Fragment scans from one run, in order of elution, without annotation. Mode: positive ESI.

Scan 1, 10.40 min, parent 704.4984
81.0326  12
87.0443  18
117.0896  12
365.1378  100
366.1376  13
686.8069  31
687.1432  12
687.4810  13
701.8198  16
704.4954  23

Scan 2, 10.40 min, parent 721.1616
99.0818  6
117.0885  7
175.1323  6
518.3511  6
547.8704  5
679.4599  5
685.4351  11
719.1752  9
719.5065  7
721.1615  100

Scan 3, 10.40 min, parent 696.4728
81.0321  11
117.0931  12
247.8298  9
273.1881  9
525.3588  9
692.7875  16
693.4524  9
694.4755  19
694.8154  21
696.4742  100

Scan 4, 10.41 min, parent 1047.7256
81.0319  6
87.0438  14
117.0957  5
1018.7025  7
1023.7123  6
1044.2312  16
1044.7373  13
1045.2334  14
1045.7450  13
1047.7262  100

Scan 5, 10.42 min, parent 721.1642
117.0908  7
157.1237  5
175.1359  4
186.1271  5
365.1421  4
607.4053  5
685.4421  16
718.4940  6
719.5081  10
721.1604  100

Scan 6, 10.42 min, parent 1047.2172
87.0458  11
679.4638  5
1019.7147  3
1023.6931  7
1024.2153  7
1043.2816  4
1044.2360  14
1044.7385  22
1045.2384  24
1047.2147  100

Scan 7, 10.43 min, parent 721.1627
99.0820  5
186.1251  8
247.8351  6
337.1037  8
389.2490  6
467.3117  8
685.4423  14
719.1812  9
719.5101  13
721.1636  100

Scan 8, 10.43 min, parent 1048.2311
87.0441  5
1024.2084  7
1044.2290  10
1044.7345  19
1045.2432  21
1045.7527  13
1046.2692  5
1046.5916  6
1046.7142  68
1048.2289  100

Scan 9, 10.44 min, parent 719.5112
87.0439  57
117.0920  57
139.0746  30
302.2079  43
337.1046  68
359.2436  29
409.2521  31
447.2885  30
717.4669  33
719.5057  100

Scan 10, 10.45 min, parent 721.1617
87.0431  4
175.1327  4
215.1537  4
233.1709  6
337.1013  5
447.3002  4
685.4323  7
719.1661  10
719.5117  11
721.1631  100

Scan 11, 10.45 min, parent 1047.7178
87.0446  7
795.5451  4
1018.7100  5
1023.7059  4
1024.2125  3
1044.2272  11
1044.7288  9
1045.2478  11
1045.7574  13
1047.7281  100

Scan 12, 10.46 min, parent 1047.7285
87.0431  5
679.4669  3
1023.7230  3
1024.1987  4
1044.2323  10
1044.6674  2
1044.7329  8
1045.2477  14
1045.7427  10
1047.7267  100

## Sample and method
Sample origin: Homo sapiens
Mass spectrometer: maXis
Preparation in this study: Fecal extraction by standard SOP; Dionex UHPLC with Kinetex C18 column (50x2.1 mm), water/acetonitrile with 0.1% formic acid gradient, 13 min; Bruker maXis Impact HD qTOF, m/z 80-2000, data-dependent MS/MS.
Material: feces
Data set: Danone fermentation study
